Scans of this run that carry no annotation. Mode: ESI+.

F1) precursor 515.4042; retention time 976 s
515.4110  100 | 455.2156  49 | 329.2162  27 | 437.2094  23 | 143.0177  15 | 427.0656  12 | 455.0843  12 | 455.0582  10 | 453.0642  10 | 88.1136  10 | 432.2467  10 | 115.0219  9 | 251.0209  8 | 393.0186  7 | 272.9480  6 | 397.2536  5 | 143.0104  4 | 290.2245  4 | 203.0677  3 | 57.0742  3 | 102.1285  2 | 399.2181  2 | 325.1565  2 | 55.0200  1

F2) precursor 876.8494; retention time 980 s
577.5174  100 | 603.5331  65 | 579.5269  9 | 575.5000  8 | 576.5048  6 | 602.5205  5 | 578.5213  4 | 859.7711  4 | 605.5444  2 | 265.2523  2 | 601.5193  1

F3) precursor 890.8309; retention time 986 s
591.5307  100 | 603.5311  54 | 617.5452  19 | 577.5166  15 | 589.5164  11 | 590.5148  8 | 593.5463  8 | 605.5435  7 | 873.7624  6 | 602.5262  5 | 59.0631  5 | 88.1135  4 | 592.5373  3 | 873.7987  3 | 575.4940  3

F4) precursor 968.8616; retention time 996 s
968.8546  100 | 883.7642  70 | 908.7709  9 | 910.7798  9 | 88.1133  8 | 908.6654  2 | 924.7799  1

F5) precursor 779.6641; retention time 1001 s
744.6206  100 | 779.6534  79 | 474.3318  21 | 473.3252  17 | 743.4455  15 | 116.1450  12 | 726.5837  11 | 762.6126  11 | 222.0497  11 | 714.5753  10 | 505.3950  9 | 221.0413  9 | 479.3733  7 | 761.6600  6 | 492.3428  6 | 480.3693  6 | 762.6436  6 | 761.6389  6 | 726.6356  6 | 491.3351  5 | 743.4767  5 | 209.0038  5 | 221.0574  5 | 490.3333  4 | 462.2930  4 | 237.0454  4 | 461.2980  3 | 193.0158  3

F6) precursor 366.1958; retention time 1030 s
279.0916  100 | 88.1134  35 | 366.1977  29 | 201.0421  16 | 314.9283  13 | 261.9965  7 | 296.9181  6 | 245.9191  6 | 331.9360  6 | 286.9045  5 | 282.1833  5 | 324.9478  4 | 280.9153  3 | 278.0320  3 | 263.0033  3 | 204.9724  3 | 349.2949  3 | 185.9656  3 | 149.9525  2 | 194.0595  2 | 348.9850  2 | 133.9821  2 | 80.9529  1 | 296.9050  1

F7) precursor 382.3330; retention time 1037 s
88.1145  100 | 382.3357  29 | 102.1284  27 | 347.2185  11 | 340.1930  11 | 171.0796  6 | 295.2143  5 | 239.1333  5 | 102.0906  3

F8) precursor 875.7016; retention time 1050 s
576.5044  100 | 602.5195  93 | 578.5198  67 | 575.5018  54 | 601.5169  44 | 577.5159  42 | 875.7079  26 | 858.7577  16 | 604.5375  14 | 603.5298  8 | 840.7516  2

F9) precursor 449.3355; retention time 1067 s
449.3351  100 | 59.0634  44 | 389.0294  14 | 366.1779  9 | 348.1890  8 | 390.9981  8 | 388.9726  5 | 284.9876  5 | 361.0027  4 | 342.9933  4 | 361.0397  4 | 431.0538  4 | 324.9969  3 | 387.0555  3 | 343.0056  3 | 405.0177  3 | 389.0030  3 | 379.9233  3 | 367.0575  2 | 128.9524  2 | 344.9878  2 | 343.0252  2 | 84.0883  2 | 326.9356  2 | 305.1449  2 | 300.9900  2 | 299.0367  2 | 414.9489  2

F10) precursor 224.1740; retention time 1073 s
207.1572  100 | 207.0861  80 | 150.0265  75 | 91.0568  64 | 149.0207  61 | 182.1199  45 | 119.0521  30 | 141.1004  26 | 140.1240  26 | 123.0540  25 | 182.1321  23 | 182.1645  23 | 182.0883  22 | 93.0732  21 | 165.0552  21 | 126.0543  19 | 79.0568  15 | 79.0633  15 | 140.1113  13 | 102.9704  11 | 84.0845  10 | 103.0570  6 | 98.0781  6 | 77.0408  5 | 69.0464  5

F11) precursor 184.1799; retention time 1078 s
83.0002  100 | 101.0129  60 | 124.0223  43 | 101.1098  42 | 124.0312  35 | 143.0531  35 | 142.0396  34 | 125.0229  16 | 142.0868  15 | 83.0207  13 | 84.0792  11 | 167.0664  9 | 82.0366  9 | 142.9368  6 | 119.0202  5 | 123.0831  3 | 101.9479  2 | 82.0666  2

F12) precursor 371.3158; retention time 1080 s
59.0638  100 | 310.9746  25 | 311.1352  25 | 310.9348  20 | 288.1938  19 | 266.9501  19 | 219.0040  17 | 178.9505  15 | 312.1567  15 | 128.9527  15 | 103.1320  14 | 88.1189  13 | 309.0599  5 | 251.0018  5 | 222.9115  4 | 100.1137  3

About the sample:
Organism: Homo sapiens
Run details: treatment: vehicle control (untreated); material: white adipose tissue; method: positive ion mode
Data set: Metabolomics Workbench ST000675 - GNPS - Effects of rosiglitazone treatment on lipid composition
